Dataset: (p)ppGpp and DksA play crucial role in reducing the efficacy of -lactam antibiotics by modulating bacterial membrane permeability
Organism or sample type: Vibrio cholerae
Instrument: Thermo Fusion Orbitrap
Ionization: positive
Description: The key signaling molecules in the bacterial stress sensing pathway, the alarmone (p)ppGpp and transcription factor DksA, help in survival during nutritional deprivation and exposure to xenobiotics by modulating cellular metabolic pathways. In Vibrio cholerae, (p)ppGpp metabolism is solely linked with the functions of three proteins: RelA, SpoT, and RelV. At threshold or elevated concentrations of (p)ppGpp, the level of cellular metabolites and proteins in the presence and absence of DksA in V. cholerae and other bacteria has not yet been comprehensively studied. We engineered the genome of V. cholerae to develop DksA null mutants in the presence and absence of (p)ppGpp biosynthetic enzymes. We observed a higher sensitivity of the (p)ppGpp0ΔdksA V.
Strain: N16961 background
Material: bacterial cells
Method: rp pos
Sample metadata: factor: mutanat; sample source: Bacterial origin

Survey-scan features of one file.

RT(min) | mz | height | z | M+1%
4.82 | 185.0421 | 6.5e3 | - | -
4.82 | 201.1121 | 4.7e3 | - | -
4.82 | 594.1583 | 4.2e3 | - | -
4.82 | 88.9911 | 4.1e3 | - | -
4.85 | 196.0968 | 3.5e4 | - | -
4.85 | 215.0663 | 3.3e4 | - | -
4.85 | 250.1034 | 3.3e4 | - | -
4.85 | 187.0713 | 1.8e4 | - | -
4.85 | 137.0296 | 5.2e3 | - | -
4.85 | 222.1489 | 4.9e3 | - | -
4.85 | 317.0294 | 4.1e3 | - | -
4.85 | 225.1477 | 4.0e3 | - | -
4.88 | 271.0327 | 1.7e4 | - | -
4.88 | 238.0790 | 6.7e3 | - | -
4.88 | 318.1661 | 5.8e3 | - | -
4.91 | 217.1047 | 3.1e4 | - | -
4.91 | 195.1228 | 2.6e4 | - | -
4.91 | 149.9974 | 8.6e3 | - | -
4.91 | 348.1595 | 7.5e3 | - | -
4.91 | 398.1309 | 6.6e3 | - | -
4.91 | 563.5550 | 6.1e3 | - | -
4.91 | 275.1239 | 5.7e3 | - | -
4.91 | 243.2319 | 5.6e3 | - | -
4.91 | 164.9795 | 4.6e3 | - | -
4.94 | 123.0442 | 2.5e4 | - | -
4.94 | 247.1289 | 1.8e4 | - | -
4.94 | 449.1218 | 7.1e3 | - | -
4.94 | 137.0596 | 6.5e3 | - | -
4.94 | 278.1348 | 4.1e3 | - | -
4.94 | 177.1275 | 3.2e3 | - | -
4.97 | 295.0901 | 9.1e3 | - | -
4.97 | 332.2797 | 6.7e3 | - | -
4.97 | 141.0547 | 6.1e3 | - | -
4.97 | 165.1274 | 5.8e3 | - | -
4.97 | 273.1084 | 5.5e3 | - | -
4.97 | 196.0029 | 5.1e3 | - | -
4.97 | 235.1905 | 4.2e3 | - | -
5.00 | 165.0910 | 2.2e4 | - | -
5.00 | 521.3354 | 2.2e4 | - | -
5.00 | 117.1023 | 5.4e3 | - | -
5.00 | 86.1047 | 3.3e3 | - | -
5.03 | 456.0461 | 2.0e4 | - | -
5.03 | 203.1067 | 4.6e3 | - | -
5.06 | 162.9914 | 3.3e4 | - | -
5.06 | 332.1818 | 1.8e4 | - | -
5.06 | 300.1918 | 7.6e3 | - | -
5.06 | 115.0387 | 6.6e3 | - | -
5.06 | 520.1391 | 5.7e3 | - | -
5.09 | 195.1227 | 6.5e3 | - | -
5.09 | 172.1414 | 4.3e3 | - | -
5.09 | 253.1801 | 3.8e3 | - | -
5.12 | 239.2370 | 4.8e3 | - | -
5.15 | 464.1307 | 4.8e3 | - | -
5.15 | 178.9638 | 4.7e3 | - | -
5.15 | 212.0529 | 3.9e3 | - | -
5.18 | 742.2952 | 3.5e4 | - | -
5.18 | 379.1320 | 3.4e4 | - | -
5.18 | 129.0547 | 8.6e3 | - | -
5.18 | 315.1555 | 5.9e3 | - | -
5.18 | 158.0812 | 4.4e3 | - | -
5.18 | 152.0165 | 4.3e3 | - | -
5.18 | 387.0965 | 3.5e3 | - | -
5.21 | 95.0605 | 4.5e3 | - | -
5.21 | 81.0530 | 4.2e3 | - | -
5.21 | 257.2112 | 4.0e3 | - | -
5.21 | 392.2879 | 3.7e3 | - | -
5.24 | 153.0339 | 2.3e4 | - | -
5.26 | 376.6161 | 2.6e4 | - | -
5.26 | 752.2252 | 2.3e4 | 1 | 34
5.26 | 165.0910 | 2.3e4 | - | -
5.26 | 183.1016 | 9.4e3 | - | -
5.26 | 86.0602 | 7.3e3 | - | -
5.26 | 594.1581 | 4.8e3 | - | -
5.26 | 118.0945 | 3.8e3 | - | -
5.29 | 265.1961 | 1.1e4 | - | -
5.29 | 211.2057 | 5.6e3 | - | -
5.29 | 193.1223 | 4.6e3 | - | -
5.29 | 160.0969 | 4.2e3 | - | -
5.29 | 175.9852 | 3.9e3 | - | -
5.32 | 339.2392 | 2.3e4 | - | -
5.32 | 139.0754 | 1.9e4 | - | -
5.32 | 139.0182 | 1.7e4 | - | -
5.32 | 169.0472 | 1.4e4 | - | -
5.32 | 390.1115 | 6.0e3 | - | -
5.32 | 115.0383 | 4.3e3 | - | -
5.35 | 153.0523 | 1.4e4 | - | -
5.35 | 167.1067 | 1.3e4 | - | -
5.35 | 203.0163 | 7.8e3 | - | -
5.35 | 217.1071 | 7.5e3 | - | -
5.35 | 345.0430 | 6.3e3 | - | -
5.35 | 223.1327 | 5.1e3 | - | -
5.35 | 100.0839 | 4.5e3 | - | -
5.35 | 239.0951 | 4.4e3 | - | -
5.35 | 277.2487 | 3.7e3 | - | -
5.35 | 112.0758 | 3.7e3 | - | -
5.38 | 165.0910 | 2.0e4 | - | -
5.38 | 284.2949 | 1.1e4 | - | -
5.38 | 146.0812 | 5.6e3 | - | -
5.38 | 173.0809 | 5.5e3 | - | -
5.38 | 137.0296 | 5.3e3 | - | -
5.38 | 173.0288 | 5.3e3 | - | -
5.38 | 122.0682 | 3.9e3 | - | -
5.38 | 164.1363 | 3.8e3 | - | -
5.38 | 236.2090 | 3.7e3 | - | -
5.41 | 181.0836 | 1.0e4 | - | -
5.41 | 128.0707 | 9.0e3 | - | -
5.41 | 253.2527 | 5.3e3 | - | -
5.41 | 241.2048 | 4.7e3 | - | -
5.41 | 340.0875 | 4.5e3 | - | -
5.44 | 294.1449 | 1.2e4 | - | -
5.44 | 288.2251 | 9.0e3 | - | -
5.44 | 152.9693 | 5.1e3 | - | -
5.44 | 225.1476 | 4.7e3 | - | -
5.44 | 241.9540 | 4.5e3 | - | -
5.44 | 185.0798 | 4.4e3 | - | -
5.44 | 112.0839 | 3.8e3 | - | -
5.47 | 585.3748 | 1.7e4 | - | -
5.47 | 213.1486 | 6.8e3 | - | -
5.47 | 125.1326 | 6.2e3 | - | -
5.47 | 195.1227 | 6.1e3 | - | -
5.47 | 237.1852 | 5.5e3 | - | -
5.47 | 100.0394 | 4.4e3 | - | -
5.47 | 175.1109 | 4.4e3 | - | -
5.47 | 213.2214 | 4.2e3 | - | -
5.47 | 299.1984 | 4.1e3 | - | -
5.47 | 158.1257 | 3.2e3 | - | -
5.50 | 231.1704 | 2.3e4 | - | -
5.53 | 261.1309 | 3.1e4 | - | -
5.53 | 121.0077 | 2.7e4 | - | -
5.53 | 364.6173 | 2.7e4 | - | -
5.53 | 560.0694 | 2.0e4 | - | -
5.53 | 517.2621 | 1.3e4 | - | -
5.53 | 750.2094 | 1.1e4 | - | -
5.53 | 243.2320 | 5.2e3 | - | -
5.53 | 267.2320 | 4.7e3 | - | -
5.56 | 402.2124 | 2.3e4 | - | -
5.56 | 239.1490 | 2.2e4 | - | -
5.56 | 277.2652 | 1.1e4 | - | -
5.56 | 116.0166 | 6.2e3 | - | -
5.56 | 281.2476 | 5.8e3 | - | -
5.56 | 227.9384 | 5.7e3 | - | -
5.56 | 521.1363 | 4.3e3 | - | -
5.59 | 167.0131 | 3.3e4 | - | -
5.59 | 113.0598 | 1.6e4 | - | -
5.59 | 356.0696 | 6.7e3 | - | -
5.62 | 148.9758 | 2.6e4 | - | -
5.62 | 217.1799 | 2.5e4 | - | -
5.62 | 165.0910 | 1.7e4 | - | -
5.62 | 519.1390 | 1.4e4 | - | -
5.62 | 173.1173 | 1.1e4 | - | -
5.62 | 223.1693 | 6.9e3 | - | -
5.62 | 201.1122 | 6.6e3 | - | -
5.62 | 279.2725 | 5.4e3 | - | -
5.62 | 222.1489 | 4.9e3 | - | -
5.62 | 167.0690 | 3.8e3 | - | -
5.65 | 253.0254 | 1.7e4 | - | -
5.65 | 181.0711 | 8.2e3 | - | -
5.65 | 241.2049 | 6.1e3 | - | -
5.65 | 430.0886 | 5.4e3 | - | -
5.65 | 145.0860 | 5.0e3 | - | -
5.65 | 110.1046 | 5.0e3 | - | -
5.65 | 195.0992 | 4.3e3 | - | -
5.65 | 203.1067 | 3.4e3 | - | -
5.68 | 196.0039 | 1.8e4 | - | -
5.68 | 171.0628 | 1.7e4 | - | -
5.68 | 185.0807 | 8.4e3 | - | -
5.68 | 126.0551 | 5.9e3 | - | -
5.68 | 229.2163 | 4.8e3 | - | -
5.68 | 164.9796 | 4.2e3 | - | -
5.68 | 251.2007 | 3.8e3 | - | -
5.68 | 417.5493 | 3.7e3 | - | -
5.68 | 136.0757 | 3.4e3 | - | -
5.68 | 305.2517 | 3.2e3 | - | -
5.71 | 280.9936 | 1.0e4 | - | -
5.71 | 141.0547 | 5.3e3 | - | -
5.71 | 226.1591 | 5.2e3 | - | -
5.71 | 117.1024 | 4.4e3 | - | -
5.71 | 136.1203 | 4.1e3 | - | -
5.74 | 792.0806 | 1.1e4 | - | -
5.74 | 256.0929 | 7.0e3 | - | -
5.74 | 149.0809 | 6.5e3 | - | -
5.74 | 203.0591 | 4.5e3 | - | -
5.77 | 160.0969 | 5.4e3 | - | -
5.77 | 206.0668 | 5.3e3 | - | -
5.77 | 253.1798 | 4.6e3 | - | -
5.77 | 311.2559 | 4.5e3 | - | -
5.77 | 239.0762 | 4.0e3 | - | -
5.77 | 163.0182 | 3.9e3 | - | -
5.77 | 357.0672 | 3.8e3 | - | -
5.77 | 270.2509 | 3.6e3 | - | -
5.77 | 110.0602 | 3.4e3 | - | -
5.80 | 148.9758 | 2.2e4 | - | -
5.80 | 141.0911 | 1.4e4 | - | -
5.80 | 431.2138 | 9.5e3 | - | -
5.80 | 91.0391 | 9.4e3 | - | -
5.80 | 199.0941 | 5.5e3 | - | -
5.80 | 215.2006 | 5.4e3 | - | -
5.80 | 281.0514 | 5.2e3 | - | -
5.80 | 139.0503 | 4.9e3 | - | -
5.80 | 239.0890 | 4.2e3 | - | -
